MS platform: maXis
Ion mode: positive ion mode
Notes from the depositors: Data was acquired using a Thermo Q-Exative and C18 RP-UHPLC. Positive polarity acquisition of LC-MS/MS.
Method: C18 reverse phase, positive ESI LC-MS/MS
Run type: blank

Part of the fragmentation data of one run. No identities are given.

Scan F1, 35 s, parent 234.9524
<m_z>120.033 150.910 155.918 168.924 174.989 176.937 177.906 178.917 183.913 186.933 194.909 198.930 202.072 203.931 212.934 216.940 218.943 234.952</m_z>
<intensity>11 10 11 16 10 11 10 12 14 16 11 44 15 11 10 54 10 100</intensity>

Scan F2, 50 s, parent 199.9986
<m_z>96.082 116.974 120.952 122.947 128.952 134.941 138.958 140.959 156.973 157.981 158.969 168.930 174.980 175.979 176.981 177.973 192.983 194.995</m_z>
<intensity>14 17 58 35 14 21 22 37 59 23 30 14 82 22 100 17 21 21</intensity>

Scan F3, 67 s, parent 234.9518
<m_z>77.964 100.965 123.082 152.951 167.916 170.958 174.203 174.989 178.952 180.917 182.920 198.932 200.931 215.094 216.936 218.936 232.931 234.950</m_z>
<intensity>9 14 12 8 12 16 8 15 8 12 9 43 8 11 18 22 10 100</intensity>

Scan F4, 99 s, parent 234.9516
<m_z>99.988 116.930 134.939 139.962 152.954 153.027 168.925 168.975 180.916 182.918 193.941 197.124 198.927 208.922 216.780 216.937 218.942 234.951</m_z>
<intensity>13 27 17 18 21 16 17 14 26 13 26 13 39 17 14 33 18 100</intensity>

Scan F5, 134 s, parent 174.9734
<m_z>80.991 88.981 103.953 106.990 120.957 122.944 134.940 138.956 140.960 142.983 143.994 152.948 153.012 156.960 158.968 164.979 172.972 174.973</m_z>
<intensity>12 14 13 13 21 14 13 30 13 15 16 12 12 67 28 12 13 100</intensity>

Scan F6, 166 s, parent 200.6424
<m_z>111.039 116.935 116.978 120.951 122.950 124.990 138.965 140.957 156.973 157.007 157.976 158.966 170.965 174.985 175.970 176.010 176.980 194.989</m_z>
<intensity>12 14 12 32 16 14 16 26 24 13 16 16 12 34 18 14 100 41</intensity>

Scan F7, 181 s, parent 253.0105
<m_z>99.994 100.993 118.103 152.951 156.970 192.960 193.947 193.980 198.929 199.004 216.941 218.934 234.095 234.951 235.953 236.947 239.940 248.947</m_z>
<intensity>8 9 9 10 8 8 9 8 41 9 46 8 8 100 15 13 15 9</intensity>

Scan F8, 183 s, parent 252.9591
<m_z>66.042 99.985 115.964 138.979 168.930 174.986 198.930 208.929 216.940 230.931 232.937 234.951 236.954 239.839 239.941 243.923 247.948 248.947</m_z>
<intensity>12 12 13 12 13 20 56 13 46 17 15 100 21 15 13 12 12 13</intensity>

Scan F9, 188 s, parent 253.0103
<m_z>113.944 115.958 156.032 158.931 170.949 174.967 180.920 198.929 203.941 216.942 217.944 218.936 227.017 230.933 234.952 236.807 236.952 248.941</m_z>
<intensity>9 10 8 7 11 7 8 31 11 30 9 13 8 9 100 8 10 12</intensity>

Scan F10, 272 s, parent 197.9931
<m_z>84.958 98.058 120.951 122.949 125.004 134.944 138.953 140.975 156.961 157.961 158.970 160.025 171.964 174.974 175.003 176.984 183.079 186.940</m_z>
<intensity>12 14 11 11 11 22 41 13 100 22 26 12 12 70 21 15 13 13</intensity>

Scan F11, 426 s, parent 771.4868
<m_z>131.073 324.319 332.845 347.918 362.923 366.876 456.171 457.339 468.318 490.304 494.830 551.721 567.825 569.124 625.456 631.412 673.197 771.486</m_z>
<intensity>6 5 7 5 6 6 7 6 6 6 6 6 6 6 5 6 7 100</intensity>

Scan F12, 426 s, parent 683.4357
<m_z>327.200 335.138 394.867 419.224 430.036 458.258 466.332 476.393 481.295 496.083 528.794 540.816 551.305 565.275 582.965 598.324 610.910 683.435</m_z>
<intensity>3 3 3 3 3 4 5 4 3 3 4 3 3 3 3 3 4 100</intensity>

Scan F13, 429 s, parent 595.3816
<m_z>127.037 232.089 287.150 289.144 309.205 314.224 319.222 323.253 330.087 358.242 365.834 371.870 418.254 428.829 476.757 484.746 509.266 595.382</m_z>
<intensity>2 2 3 2 2 2 3 4 2 3 2 2 2 2 2 2 3 100</intensity>

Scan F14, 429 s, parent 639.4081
<m_z>82.947 158.956 171.058 271.159 301.147 339.220 339.247 357.231 362.378 365.856 375.245 390.876 397.487 409.474 488.812 500.271 637.897 639.408</m_z>
<intensity>3 3 3 3 4 4 6 7 3 3 3 3 3 3 3 3 3 100</intensity>

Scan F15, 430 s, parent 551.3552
<m_z>121.890 195.098 214.116 218.080 220.018 231.069 287.147 321.368 345.240 353.012 355.152 380.848 426.851 437.805 467.814 485.105 507.796 551.356</m_z>
<intensity>3 2 2 4 2 3 3 3 4 3 3 3 3 2 3 3 2 100</intensity>

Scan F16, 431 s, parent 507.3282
<m_z>142.071 151.154 155.072 161.088 230.116 232.092 267.069 278.853 320.902 321.892 329.881 330.405 331.213 339.863 381.194 403.262 421.221 507.329</m_z>
<intensity>5 4 6 4 3 4 3 4 4 3 4 4 5 4 5 4 5 100</intensity>

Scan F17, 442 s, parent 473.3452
<m_z>140.957 290.881 302.218 310.909 337.105 337.207 342.021 345.282 369.955 379.185 384.943 396.848 403.246 415.283 420.341 442.655 447.032 473.347</m_z>
<intensity>13 8 10 9 7 8 8 9 7 10 10 10 8 8 9 9 7 100</intensity>

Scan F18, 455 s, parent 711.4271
<m_z>173.011 174.048 174.993 243.979 293.232 382.137 427.874 457.258 469.811 512.784 518.028 524.783 570.390 580.763 615.053 656.746 708.483 711.431</m_z>
<intensity>9 11 9 11 9 10 9 9 10 9 9 13 8 9 8 9 10 100</intensity>

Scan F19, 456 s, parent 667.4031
<m_z>163.085 207.100 326.219 335.133 343.210 352.878 355.216 360.858 373.059 375.151 380.789 391.107 420.823 454.796 472.880 506.824 602.790 667.402</m_z>
<intensity>10 10 9 11 13 9 10 9 9 11 9 10 10 10 12 11 10 100</intensity>

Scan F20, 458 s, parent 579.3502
<m_z>155.070 250.943 260.929 272.985 301.141 303.142 310.903 313.199 327.268 339.214 389.839 406.082 428.837 450.824 466.817 507.186 553.450 579.350</m_z>
<intensity>8 10 8 8 33 8 9 9 9 9 8 10 11 12 9 8 9 100</intensity>

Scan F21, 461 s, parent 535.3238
<m_z>159.187 177.006 184.954 213.012 216.076 228.111 261.826 271.149 323.242 326.169 338.940 345.235 374.858 379.209 409.192 532.390 533.380 535.324</m_z>
<intensity>8 8 8 8 9 9 8 9 8 8 8 9 11 9 9 16 12 100</intensity>

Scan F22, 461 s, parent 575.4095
<m_z>140.000 190.881 217.082 226.045 226.072 285.176 298.230 303.188 307.226 322.185 342.364 343.206 382.868 390.842 400.361 422.329 479.247 575.413</m_z>
<intensity>10 16 9 10 10 11 11 15 11 10 10 10 13 11 10 9 9 100</intensity>

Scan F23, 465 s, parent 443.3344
<m_z>152.958 154.035 154.976 174.889 263.914 275.121 275.151 285.136 285.183 290.929 301.749 309.107 323.888 341.242 352.869 374.839 375.247 443.332</m_z>
<intensity>6 9 6 6 5 5 5 5 6 6 8 6 7 5 5 7 6 100</intensity>

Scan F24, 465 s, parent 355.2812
<m_z>95.084 109.105 129.075 159.126 171.121 201.170 264.981 267.158 267.947 269.136 285.176 293.093 299.908 303.181 307.214 315.296 338.336 355.283</m_z>
<intensity>10 12 10 14 13 10 11 11 12 10 23 11 13 30 12 11 11 100</intensity>

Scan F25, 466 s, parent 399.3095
<m_z>122.950 145.024 168.063 185.127 199.114 200.925 257.115 269.926 289.882 294.875 312.131 312.879 313.939 329.192 364.956 395.239 397.174 399.310</m_z>
<intensity>9 9 11 9 11 10 10 9 9 9 11 10 9 9 9 11 10 100</intensity>

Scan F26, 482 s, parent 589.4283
<m_z>90.989 132.987 226.176 257.278 285.159 289.164 299.904 302.889 322.831 332.815 341.240 355.212 412.831 417.233 456.879 571.240 576.368 589.427</m_z>
<intensity>8 10 7 7 9 7 11 9 8 8 8 7 8 9 7 8 8 100</intensity>

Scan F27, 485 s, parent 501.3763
<m_z>90.977 138.062 146.017 170.970 191.062 226.947 228.238 233.105 243.016 251.013 300.888 309.208 323.868 341.132 404.921 438.826 497.797 501.376</m_z>
<intensity>14 8 8 8 8 12 8 8 8 11 8 8 8 9 9 8 8 100</intensity>

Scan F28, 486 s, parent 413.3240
<m_z>119.092 142.951 163.005 173.011 175.141 214.070 223.110 226.064 227.056 240.917 278.896 300.888 319.397 327.218 373.232 384.001 411.464 413.325</m_z>
<intensity>7 7 7 8 7 7 7 8 11 12 7 11 7 7 7 7 12 100</intensity>

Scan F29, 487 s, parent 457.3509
<m_z>148.175 157.085 185.116 243.027 268.963 273.153 321.208 322.263 339.192 345.245 351.229 369.206 369.382 376.824 383.288 389.089 401.826 457.349</m_z>
<intensity>9 9 7 7 7 8 9 8 8 7 8 7 8 8 9 7 8 100</intensity>

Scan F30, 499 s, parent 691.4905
<m_z>134.092 148.989 156.862 216.915 218.949 219.932 226.954 239.242 256.892 262.914 278.903 292.919 294.943 376.893 465.864 552.397 622.922 691.496</m_z>
<intensity>8 9 8 9 8 8 8 8 9 10 9 10 8 8 8 8 10 100</intensity>

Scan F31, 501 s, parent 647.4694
<m_z>146.103 156.985 213.067 233.035 274.116 298.879 306.098 331.211 353.155 365.214 376.332 404.885 503.139 556.752 558.099 577.424 642.978 647.466</m_z>
<intensity>13 9 9 11 9 9 9 9 10 11 10 10 9 9 9 10 9 100</intensity>

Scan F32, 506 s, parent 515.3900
<m_z>239.233 239.263 256.263 256.306 257.247 263.043 278.892 283.272 289.174 401.304 406.333 423.846 429.269 441.230 467.328 489.176 513.494 515.387</m_z>
<intensity>8 7 10 9 9 8 9 7 8 7 8 7 7 8 8 9 7 100</intensity>

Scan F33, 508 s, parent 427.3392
<m_z>145.101 167.945 202.124 220.044 255.070 257.249 285.192 295.196 301.143 324.328 331.229 356.205 357.125 367.394 368.236 389.285 425.484 427.338</m_z>
<intensity>7 7 7 7 8 7 7 7 7 12 10 7 8 7 7 7 7 100</intensity>

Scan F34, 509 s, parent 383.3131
<m_z>97.067 103.076 111.083 137.103 149.135 151.147 163.154 195.209 214.249 226.212 265.250 267.118 283.209 295.193 331.272 339.350 381.332 383.311</m_z>
<intensity>10 12 10 11 9 10 10 11 13 10 11 19 10 13 14 12 10 100</intensity>

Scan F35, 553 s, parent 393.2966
<m_z>90.978 121.029 121.074 123.080 149.023 153.047 160.113 164.087 182.067 191.029 207.126 251.044 251.135 271.126 345.201 348.351 379.208 393.296</m_z>
<intensity>12 9 7 6 100 5 6 8 5 6 5 7 7 8 6 7 6 14</intensity>

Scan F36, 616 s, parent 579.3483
<m_z>111.047 155.072 163.001 165.125 173.053 206.994 207.020 219.058 249.141 277.218 339.217 343.228 367.111 371.294 431.087 577.313 577.354 579.353</m_z>
<intensity>9 9 10 8 9 8 9 8 8 8 8 9 9 9 11 12 9 100</intensity>

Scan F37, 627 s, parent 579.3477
<m_z>90.980 162.999 189.050 203.060 216.066 216.924 229.025 242.070 274.969 288.823 299.040 315.214 345.230 373.233 374.245 443.147 577.404 579.349</m_z>
<intensity>15 13 15 13 13 13 13 13 15 14 13 14 14 20 19 15 17 100</intensity>

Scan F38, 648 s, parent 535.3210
<m_z>111.045 158.963 162.996 258.114 261.076 274.959 284.850 285.216 299.119 327.225 343.220 344.219 373.308 401.165 531.379 532.457 533.325 535.322</m_z>
<intensity>9 14 15 8 10 9 8 8 10 8 12 8 8 9 8 8 9 100</intensity>

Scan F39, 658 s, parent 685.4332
<m_z>162.999 175.043 206.891 221.001 233.022 278.896 300.207 315.196 330.213 341.018 345.214 438.299 553.912 670.943 679.902 683.387 683.444 685.431</m_z>
<intensity>10 13 20 16 11 10 10 14 12 10 13 11 10 10 11 11 12 100</intensity>

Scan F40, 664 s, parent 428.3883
<m_z>90.974 156.022 156.144 158.967 166.057 189.021 193.104 215.093 219.167 224.026 226.962 239.049 255.162 257.138 281.812 335.156 342.257 428.387</m_z>
<intensity>20 10 11 11 14 16 10 12 12 11 11 14 12 11 11 13 11 100</intensity>

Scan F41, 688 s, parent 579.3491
<m_z>90.978 148.979 156.039 190.027 193.009 246.082 298.184 307.079 327.226 343.218 371.171 373.230 373.710 381.056 415.103 561.742 577.288 579.349</m_z>
<intensity>13 11 11 12 10 13 10 10 18 11 11 39 11 13 11 12 11 100</intensity>

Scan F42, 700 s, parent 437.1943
<m_z>90.980 135.002 158.965 161.020 161.056 162.998 164.001 180.979 216.049 217.085 227.949 286.211 301.221 305.136 325.211 407.185 435.362 437.193</m_z>
<intensity>15 13 13 12 13 44 13 13 12 13 13 13 20 14 23 13 18 100</intensity>

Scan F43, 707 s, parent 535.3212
<m_z>90.973 102.950 163.002 177.016 183.060 184.978 186.875 190.060 199.057 298.964 301.213 329.180 342.234 409.211 454.799 475.281 533.381 535.325</m_z>
<intensity>12 8 15 8 9 9 8 10 8 8 13 10 9 8 8 9 8 100</intensity>

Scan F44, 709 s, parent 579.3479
<m_z>139.047 164.931 175.148 178.992 183.071 184.111 191.020 197.250 220.997 253.048 291.101 299.136 301.199 327.228 373.229 412.992 468.157 579.348</m_z>
<intensity>8 10 8 9 8 9 8 9 10 9 11 10 12 32 20 10 8 100</intensity>

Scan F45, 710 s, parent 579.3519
<m_z>162.996 170.962 184.076 190.988 227.073 255.064 261.044 276.937 287.146 306.996 327.228 345.199 363.142 438.120 443.153 443.207 443.274 579.349</m_z>
<intensity>18 13 11 12 13 12 13 13 11 14 32 15 13 15 16 11 11 100</intensity>

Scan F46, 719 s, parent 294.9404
<m_z>115.964 117.960 117.978 118.963 121.958 129.962 133.974 135.084 135.974 150.954 156.997 169.091 185.060 198.874 200.821 247.966 290.350 293.220</m_z>
<intensity>100 55 12 10 10 8 15 8 10 9 9 11 8 9 10 10 9 11</intensity>

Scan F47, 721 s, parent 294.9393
<m_z>90.981 95.085 109.078 115.963 116.970 117.959 118.965 119.956 120.079 121.101 133.973 135.966 158.965 171.032 211.949 231.957 254.287 278.156</m_z>
<intensity>19 11 10 100 16 44 16 27 9 9 17 8 10 8 18 8 10 9</intensity>

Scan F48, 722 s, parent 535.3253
<m_z>109.103 155.037 157.990 163.000 193.051 198.965 221.007 222.096 231.989 233.084 254.929 301.209 327.247 355.801 400.799 428.356 533.328 535.323</m_z>
<intensity>18 14 11 18 12 11 12 16 15 13 13 14 13 11 11 11 14 100</intensity>

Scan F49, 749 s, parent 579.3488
<m_z>162.908 164.013 221.007 255.098 301.128 315.185 327.228 328.226 338.168 341.966 342.301 343.221 359.164 374.235 487.170 557.220 577.337 579.353</m_z>
<intensity>13 10 10 14 11 10 14 11 10 10 10 18 10 19 10 10 18 100</intensity>

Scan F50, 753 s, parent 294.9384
<m_z>99.949 115.963 117.960 119.956 133.978 149.866 161.964 166.099 172.086 175.114 211.950 216.092 229.953 230.958 247.964 247.983 251.132 255.294</m_z>
<intensity>12 100 50 34 23 12 13 12 17 14 17 14 13 12 20 14 12 13</intensity>

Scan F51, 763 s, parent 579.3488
<m_z>107.084 132.984 137.066 156.020 177.011 192.902 206.988 242.104 252.985 292.076 299.189 327.225 341.202 353.188 367.124 373.232 531.582 579.348</m_z>
<intensity>9 7 7 8 8 7 9 8 7 11 8 9 9 8 9 19 9 100</intensity>

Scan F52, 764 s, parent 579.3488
<m_z>140.083 199.030 199.105 205.048 221.013 233.004 255.060 299.199 316.193 327.225 329.256 341.202 362.942 375.228 377.101 544.135 577.405 579.350</m_z>
<intensity>14 10 14 10 11 11 11 11 11 18 10 13 12 12 10 12 11 100</intensity>

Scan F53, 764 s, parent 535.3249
<m_z>162.996 175.061 217.088 228.908 287.117 301.213 302.222 320.976 329.126 343.217 355.257 361.209 399.244 416.949 465.250 532.444 533.407 535.325</m_z>
<intensity>17 13 14 11 11 22 11 12 11 14 12 12 11 12 11 12 13 100</intensity>

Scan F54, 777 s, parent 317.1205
<m_z>120.985 135.115 137.924 146.994 153.140 167.080 179.085 196.082 213.090 214.072 228.853 233.861 235.849 246.092 257.223 273.159 315.192 317.118</m_z>
<intensity>15 13 14 15 13 14 15 12 14 12 12 22 21 14 13 15 18 100</intensity>

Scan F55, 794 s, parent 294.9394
<m_z>63.995 90.974 97.952 110.059 115.851 115.964 117.959 119.960 133.974 134.972 135.971 148.083 164.969 169.018 214.099 229.962 239.962 252.287</m_z>
<intensity>8 9 9 9 9 100 62 15 10 8 16 10 9 11 8 14 11 10</intensity>

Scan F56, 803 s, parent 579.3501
<m_z>50.931 90.933 107.969 227.084 233.127 238.969 278.204 287.208 327.229 339.157 373.236 377.196 443.080 443.152 445.170 492.808 496.266 579.352</m_z>
<intensity>8 15 8 9 10 8 9 9 26 7 9 10 9 13 8 8 9 100</intensity>

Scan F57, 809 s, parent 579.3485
<m_z>155.038 171.145 184.889 216.064 243.071 254.071 255.124 259.138 276.991 279.006 315.145 327.224 327.269 341.133 373.237 374.245 442.222 579.350</m_z>
<intensity>8 9 15 10 9 8 10 10 12 8 9 14 9 9 10 8 14 100</intensity>
